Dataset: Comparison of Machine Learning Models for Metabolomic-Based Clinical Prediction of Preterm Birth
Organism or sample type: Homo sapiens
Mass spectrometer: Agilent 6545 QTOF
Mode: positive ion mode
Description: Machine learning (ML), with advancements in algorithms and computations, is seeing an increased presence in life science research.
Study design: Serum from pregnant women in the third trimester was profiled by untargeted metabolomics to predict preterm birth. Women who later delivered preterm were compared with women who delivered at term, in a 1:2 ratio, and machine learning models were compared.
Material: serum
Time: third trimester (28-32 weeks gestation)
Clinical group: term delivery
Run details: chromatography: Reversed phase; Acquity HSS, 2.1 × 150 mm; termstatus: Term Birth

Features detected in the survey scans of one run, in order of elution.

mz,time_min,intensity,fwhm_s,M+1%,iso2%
455.253,6.96,1.3e3,9,51,-
218.070,6.96,8.8e2,3,-,-
283.113,6.97,8.6e2,5,-,-
355.208,6.97,2.3e3,3,21,-
316.247,6.97,2.0e3,3,21,-
137.523,6.97,1.4e3,5,-,-
277.133,6.97,9.2e2,3,-,-
217.047,6.98,4.9e3,3,10,-
193.120,6.98,4.5e3,7,-,-
279.038,6.98,2.9e3,4,14,-
249.109,6.99,1.0e3,8,-,-
499.279,6.99,8.6e2,9,-,-
324.213,7.00,1.0e3,4,-,-
265.104,7.00,6.7e3,4,12,-
337.161,7.01,2.7e3,7,16,-
477.266,7.01,1.3e3,9,40,-
295.114,7.02,5.4e3,3,13,-
237.109,7.03,2.4e3,5,13,-
536.346,7.03,9.6e2,9,-,-
186.148,7.04,2.9e3,4,11,-
253.140,7.04,1.7e3,6,-,-
173.165,7.04,1.4e3,3,-,-
319.113,7.04,9.7e2,4,-,-
447.291,7.05,2.2e3,6,24,-
483.254,7.05,1.3e3,4,26,-
186.956,7.05,1.0e3,61,-,-
337.197,7.05,1.1e3,4,30,-
233.114,7.06,2.0e3,9,18,-
175.075,7.06,1.1e3,4,-,-
383.202,7.06,1.1e3,7,-,-
265.140,7.06,2.0e3,21,-,-
254.172,7.06,9.3e2,8,-,-
491.317,7.07,2.1e3,8,-,-
91.505,7.07,1.2e3,42,-,-
151.075,7.07,1.0e3,4,-,-
292.152,7.07,3.1e3,4,-,-
119.086,7.07,1.1e3,4,-,-
421.182,7.08,6.6e3,3,18,-
535.343,7.08,4.1e3,8,-,-
223.130,7.08,1.5e3,5,21,-
221.114,7.08,2.7e3,5,14,-
189.022,7.08,1.5e3,3,-,-
214.180,7.08,1.1e3,9,-,-
579.370,7.09,6.2e3,9,26,5
274.236,7.09,4.5e3,4,19,-
230.048,7.09,1.4e3,4,-,-
133.065,7.09,1.3e3,4,-,-
191.164,7.09,9.9e2,4,-,-
235.027,7.09,9.4e2,4,-,-
279.156,7.10,4.3e3,5,15,-
315.176,7.11,4.6e3,3,16,-
253.104,7.11,1.8e3,4,-,-
285.130,7.11,1.6e3,5,-,-
327.176,7.11,1.2e3,5,-,-
345.205,7.11,9.1e2,6,-,-
101.950,7.12,1.5e3,14,-,-
378.240,7.12,9.6e2,8,-,-
386.754,7.13,9.9e2,8,-,-
367.218,7.13,5.3e3,10,32,-
550.626,7.13,1.2e3,1,-,-
407.202,7.13,1.2e3,13,26,-
711.448,7.14,5.4e3,9,29,7
411.746,7.14,2.9e3,9,30,-
408.767,7.14,1.4e3,9,58,-
291.155,7.14,1.2e3,8,-,-
309.130,7.15,3.9e3,3,16,-
422.266,7.15,1.3e3,10,48,-
433.258,7.16,6.9e3,9,49,-
455.271,7.16,6.5e3,8,40,-
292.187,7.16,1.5e3,3,-,-
270.205,7.16,9.5e2,3,-,-
209.115,7.16,2.0e3,4,-,-
430.780,7.16,1.6e3,11,-,-
145.065,7.16,1.4e3,4,-,-
400.253,7.16,1.3e3,9,-,-
205.120,7.16,9.6e2,4,-,-
755.474,7.17,3.5e3,9,35,-
537.301,7.17,1.6e3,2,-,-
295.069,7.17,1.2e3,5,-,-
444.280,7.17,1.0e3,11,-,-
474.806,7.17,1.4e3,11,49,-
185.569,7.17,1.4e3,4,-,-
376.126,7.17,1.2e3,4,-,-
466.293,7.17,1.1e3,4,53,-
117.069,7.17,1.1e3,4,-,-
238.103,7.17,9.0e2,3,-,-
366.217,7.18,6.7e3,3,-,-
171.102,7.18,4.0e3,4,13,-
843.526,7.18,1.4e3,8,35,-
107.086,7.18,1.4e3,3,-,-
169.594,7.18,1.3e3,4,-,-
369.122,7.18,1.2e3,4,-,-
359.136,7.18,4.4e3,4,16,-
382.143,7.18,3.5e3,7,16,-
125.096,7.18,3.4e3,4,-,-
320.182,7.18,3.0e3,4,17,-
609.291,7.18,2.9e3,3,23,-
329.103,7.18,2.8e3,4,14,41
799.500,7.18,2.3e3,9,36,-
292.211,7.18,2.2e3,5,-,-
158.153,7.18,1.4e3,5,-,-
286.957,7.18,1.0e3,4,-,-
284.960,7.18,1.0e3,4,-,-
920.414,7.18,9.0e2,2,70,-
867.501,7.18,8.9e2,3,-,-
91.054,7.18,8.6e2,4,-,-
239.163,7.19,6.4e3,4,15,-
301.197,7.19,6.3e3,9,12,-
615.307,7.19,4.5e3,3,23,-
889.485,7.19,4.0e3,2,32,-
602.273,7.19,2.8e3,3,-,-
603.279,7.19,2.4e3,3,28,41
373.218,7.19,1.7e3,6,-,-
209.048,7.19,1.5e3,4,-,-
321.161,7.19,1.0e3,4,-,-
575.278,7.19,9.5e2,3,-,-
243.090,7.19,9.2e2,4,-,-
300.196,7.19,8.6e2,4,-,-
328.095,7.20,2.9e3,4,-,-
221.153,7.20,2.4e3,4,23,-
143.106,7.20,9.2e2,4,-,-
452.793,7.21,1.5e3,9,50,-
477.785,7.21,2.2e3,10,-,-
496.819,7.21,1.1e3,10,58,-
277.119,7.22,6.6e3,3,28,-
499.297,7.22,3.9e3,11,17,-
521.310,7.22,3.0e3,8,50,-
543.323,7.22,2.2e3,10,-,-
353.192,7.22,1.2e3,5,-,-
626.351,7.22,1.1e3,3,38,-
553.230,7.22,4.0e3,3,23,-
421.181,7.22,3.5e3,4,22,-
412.283,7.22,3.5e3,4,24,-
430.294,7.22,3.4e3,3,25,-
762.473,7.22,1.5e3,3,43,-
324.213,7.22,1.4e3,5,-,-
118.035,7.22,1.4e3,3,-,-
138.549,7.23,4.4e3,3,-,-
252.635,7.23,2.8e3,3,49,-
260.080,7.23,2.7e3,2,25,-
565.345,7.23,1.8e3,20,-,-
130.533,7.23,1.5e3,3,-,-
325.058,7.23,1.2e3,3,-,-
390.227,7.23,1.0e3,3,-,-
160.544,7.23,4.9e3,3,17,-
448.304,7.23,2.4e3,3,24,-
543.825,7.23,1.2e3,9,-,-
279.053,7.23,1.1e3,3,-,-
330.262,7.23,1.1e3,3,-,-
728.396,7.23,9.7e2,3,36,-
285.070,7.24,5.7e3,4,11,-
559.247,7.24,4.5e3,4,25,-
339.176,7.24,3.1e3,5,-,-
391.208,7.24,2.0e3,5,21,-
241.106,7.24,2.0e3,4,19,-
499.798,7.24,1.9e3,10,-,-
313.160,7.24,1.7e3,4,-,-
510.278,7.24,1.1e3,4,-,-
439.192,7.24,1.0e3,18,-,-
525.169,7.24,1.0e3,3,-,-
518.832,7.24,9.2e2,9,-,-
565.838,7.24,8.6e2,10,55,-
369.155,7.24,1.8e3,2,44,-
386.194,7.24,1.7e3,2,31,-
369.187,7.24,1.3e3,6,-,-
369.223,7.25,9.9e2,4,-,-
512.168,7.25,8.6e2,3,-,-
309.166,7.26,4.4e3,4,14,-
358.181,7.26,4.1e3,3,40,-
497.204,7.26,2.4e3,3,27,-
531.283,7.26,1.4e3,4,25,-
411.197,7.26,1.3e3,5,25,-
361.710,7.26,1.1e3,3,57,-
375.220,7.26,1.5e3,3,42,-
521.262,7.26,1.2e3,3,-,-
490.220,7.26,9.7e2,3,-,-
219.159,7.27,5.9e3,3,14,-
131.001,7.27,5.7e3,4,-,-
347.208,7.27,5.3e3,3,34,-
241.140,7.27,4.7e3,4,12,-
127.112,7.27,4.6e3,4,9,-
172.028,7.27,2.8e3,5,-,-
320.100,7.27,2.7e3,5,-,-
109.101,7.27,1.2e3,4,-,-
313.096,7.27,1.9e3,5,23,-
188.000,7.27,1.8e3,5,-,-
150.071,7.27,1.6e3,5,-,-
57.069,7.27,1.6e3,5,-,-
230.143,7.27,9.6e2,2,-,-
386.252,7.28,3.4e3,3,23,-
587.348,7.28,1.2e3,8,64,-
170.083,7.28,1.1e3,6,-,-
255.116,7.28,1.1e3,4,-,-
397.180,7.28,1.0e3,5,-,-
681.400,7.28,9.4e2,12,-,-
327.140,7.28,8.8e2,6,-,-
637.374,7.28,8.5e2,13,-,-
191.104,7.29,1.1e3,5,-,-
265.176,7.29,3.5e3,6,16,-
410.288,7.29,1.4e3,4,40,-
321.166,7.29,1.2e3,10,-,-
384.294,7.29,9.9e2,10,-,-
440.749,7.30,9.3e2,8,56,-
418.234,7.31,1.5e3,11,48,-
157.083,7.31,9.8e2,9,-,-
295.070,7.31,2.7e3,3,16,-
440.247,7.32,1.7e3,10,-,-
247.130,7.32,3.1e3,4,-,-
462.261,7.32,1.6e3,9,42,-
428.320,7.32,1.2e3,10,20,-
528.299,7.32,9.4e2,6,-,-
506.286,7.33,1.2e3,8,45,-
101.950,7.33,1.1e3,8,-,-
219.098,7.33,1.1e3,4,-,-
477.293,7.34,5.4e3,20,-,-
329.194,7.34,2.0e3,4,20,-
193.120,7.34,1.7e3,6,-,-
484.273,7.34,1.4e3,9,29,-
478.304,7.34,1.1e3,11,-,-
185.153,7.34,8.8e2,4,-,-
213.146,7.34,6.9e3,4,10,-
423.197,7.34,3.5e3,5,19,-
163.075,7.36,5.7e3,4,11,-
472.346,7.36,9.1e2,10,-,-
159.554,7.36,1.6e3,3,-,-
239.127,7.37,4.8e3,4,-,-
296.255,7.37,1.2e3,4,-,-
323.079,7.37,1.0e3,3,-,-
369.150,7.37,8.9e2,5,-,-
390.249,7.37,5.1e3,4,18,-
355.210,7.37,3.1e3,4,19,-
391.208,7.37,2.4e3,4,20,-
69.994,7.37,1.9e3,10,-,-
105.033,7.37,1.3e3,4,-,-
169.054,7.37,1.2e3,3,-,-
311.182,7.38,3.2e3,5,15,-
90.507,7.38,3.0e3,10,-,-
206.088,7.38,1.7e3,3,25,-
216.097,7.38,1.4e3,3,23,-
271.049,7.38,1.4e3,3,-,-
210.080,7.38,1.1e3,3,-,-
355.143,7.38,9.8e2,3,-,-
221.162,7.38,9.3e2,4,-,-
142.976,7.38,8.9e2,7,-,-
199.180,7.38,1.4e3,4,-,-
243.054,7.38,1.1e3,3,-,-
205.143,7.39,1.3e3,3,-,-
87.044,7.39,9.4e2,3,-,-
230.247,7.40,1.8e3,3,15,-
239.103,7.40,1.0e3,3,-,-
332.182,7.40,5.1e3,3,-,-
233.113,7.40,1.5e3,7,-,-
309.128,7.41,4.5e3,7,-,-
563.245,7.41,4.3e3,5,25,-
315.163,7.41,1.2e3,3,-,-
237.109,7.41,9.2e2,8,-,-
441.207,7.41,9.1e2,4,-,-
129.057,7.42,1.5e3,9,-,-
359.182,7.42,8.7e2,3,-,-
367.171,7.42,3.1e3,5,22,-
399.184,7.42,1.4e3,5,47,-
371.097,7.43,4.2e3,5,16,-
57.069,7.43,3.3e3,8,-,-
248.117,7.43,2.9e3,4,28,-
183.069,7.43,2.7e3,4,-,-
376.183,7.43,1.1e3,4,-,-
175.080,7.43,1.1e3,10,-,-
397.182,7.43,1.0e3,6,-,-
589.248,7.43,8.6e2,4,-,-
461.267,7.43,6.5e3,4,-,-
339.219,7.43,6.1e3,4,42,-
230.143,7.43,4.2e3,5,30,-
263.122,7.43,3.7e3,8,-,-
188.000,7.43,3.5e3,7,-,-
240.129,7.43,3.5e3,5,23,-
355.194,7.43,2.4e3,3,43,-
475.256,7.43,2.2e3,4,24,-
325.093,7.43,2.0e3,5,-,-
365.124,7.43,1.9e3,4,23,46
257.106,7.43,1.9e3,5,16,-
512.202,7.43,1.8e3,5,-,-
319.082,7.43,1.8e3,6,-,-
369.188,7.43,1.6e3,7,24,-
482.738,7.43,1.5e3,4,53,-
223.048,7.43,1.5e3,4,-,-
373.663,7.43,1.3e3,5,69,-
357.192,7.43,1.3e3,5,41,-
145.122,7.43,9.8e2,4,-,-
321.083,7.43,9.6e2,5,-,-
401.219,7.43,9.6e2,5,41,-
226.950,7.43,9.4e2,5,-,-
247.119,7.44,5.5e3,4,33,-
349.204,7.44,5.3e3,4,33,-
459.291,7.44,5.0e3,4,23,-
481.273,7.44,4.4e3,4,23,-
107.967,7.44,3.1e3,4,-,-
190.001,7.44,2.7e3,6,-,-
388.087,7.44,2.3e3,4,16,-
356.194,7.44,1.9e3,4,51,-
243.941,7.44,1.4e3,4,-,-
405.077,7.44,1.3e3,6,-,-
456.282,7.44,1.3e3,4,45,-
488.225,7.44,1.2e3,4,-,-
364.117,7.44,1.0e3,7,-,-
453.207,7.44,1.0e3,4,-,-
350.218,7.44,1.6e3,2,40,-
366.181,7.44,1.5e3,5,38,-
259.136,7.44,1.2e3,4,-,-
381.185,7.44,1.1e3,5,26,-
511.232,7.44,1.1e3,4,28,44
191.996,7.44,1.0e3,5,-,-
425.176,7.45,9.1e2,4,-,-
276.156,7.45,5.5e3,3,15,-
353.190,7.45,1.3e3,12,-,-
469.239,7.45,1.0e3,4,-,-
112.990,7.45,8.7e2,10,-,-
290.268,7.46,2.4e3,4,16,-
109.101,7.46,1.9e3,8,-,-
245.114,7.47,4.0e3,4,-,-
170.083,7.47,2.0e3,9,-,-
185.153,7.47,1.4e3,4,-,-
385.182,7.47,9.0e2,7,-,-
349.157,7.48,3.0e3,6,21,-
409.182,7.48,2.4e3,6,20,-
343.207,7.48,1.9e3,8,33,-
355.172,7.48,1.6e3,7,-,-
392.728,7.48,1.6e3,6,57,-
313.197,7.48,1.3e3,6,-,-
313.096,7.48,1.1e3,9,28,-
292.189,7.48,9.9e2,3,-,-
172.028,7.48,3.9e3,10,9,-
289.140,7.48,2.4e3,4,14,-
369.223,7.48,2.0e3,3,23,-
387.233,7.48,2.0e3,7,-,-
318.075,7.49,1.9e3,9,-,-
310.200,7.49,1.5e3,4,22,-
431.259,7.49,1.2e3,8,30,-
211.169,7.49,8.8e2,4,-,-
150.071,7.49,3.9e3,9,20,-
279.156,7.49,1.8e3,5,-,-
247.127,7.49,1.8e3,4,-,-
303.155,7.49,1.5e3,4,-,-
359.202,7.50,3.0e3,6,21,31
315.177,7.50,2.7e3,6,18,15
293.135,7.50,1.7e3,7,-,-
259.132,7.50,1.5e3,3,-,-
365.155,7.50,1.4e3,4,-,-
251.125,7.51,5.9e3,6,12,-
263.161,7.51,5.2e3,4,14,-
293.171,7.51,2.1e3,8,18,-
271.151,7.51,1.1e3,4,-,-
295.187,7.51,8.5e2,7,-,-
475.286,7.52,9.6e2,8,-,-
857.541,7.52,9.3e2,11,53,-
243.158,7.52,4.8e3,3,13,-
229.142,7.52,1.5e3,4,-,-
311.145,7.52,1.3e3,8,-,-
261.169,7.53,2.5e3,3,15,-
288.253,7.53,1.5e3,4,-,-
163.112,7.53,9.6e2,4,-,-
211.130,7.53,2.6e3,4,-,-
506.806,7.54,2.7e3,9,-,-
403.229,7.54,2.5e3,7,31,-
451.287,7.54,1.2e3,10,-,-
770.493,7.54,8.8e2,11,-,-
233.105,7.54,3.1e3,3,18,-
550.832,7.54,2.0e3,9,38,-
594.357,7.54,2.0e3,10,29,-
437.787,7.54,1.8e3,10,-,-
813.516,7.54,1.5e3,11,44,-
272.258,7.54,1.1e3,3,-,-
462.780,7.55,3.2e3,9,-,-
525.840,7.55,1.3e3,9,58,-
473.300,7.55,1.3e3,10,55,-
547.853,7.55,1.2e3,9,60,-
769.490,7.55,2.5e3,10,-,-
503.827,7.55,1.5e3,10,-,-
418.253,7.56,6.9e3,9,38,-
506.305,7.56,5.8e3,9,17,-
396.239,7.56,5.1e3,9,13,-
528.318,7.56,4.7e3,9,51,-
572.344,7.56,2.8e3,9,52,-
309.144,7.56,1.8e3,5,23,-
415.774,7.56,1.5e3,10,-,-
367.209,7.56,1.1e3,8,-,-
495.313,7.56,1.1e3,10,-,-
517.327,7.56,9.4e2,10,61,-
484.292,7.57,6.5e3,9,49,-
550.331,7.57,3.7e3,9,-,-
725.464,7.57,3.6e3,9,-,-
374.226,7.57,3.2e3,9,38,-
481.814,7.57,1.8e3,10,54,-
459.800,7.57,1.7e3,10,-,-
594.858,7.57,1.2e3,9,-,-
681.437,7.57,3.8e3,10,31,8
637.411,7.57,2.9e3,10,-,-
616.370,7.57,1.5e3,9,53,-
302.213,7.58,2.6e3,3,19,-
393.187,7.58,2.3e3,4,27,-
396.741,7.58,2.2e3,9,31,-
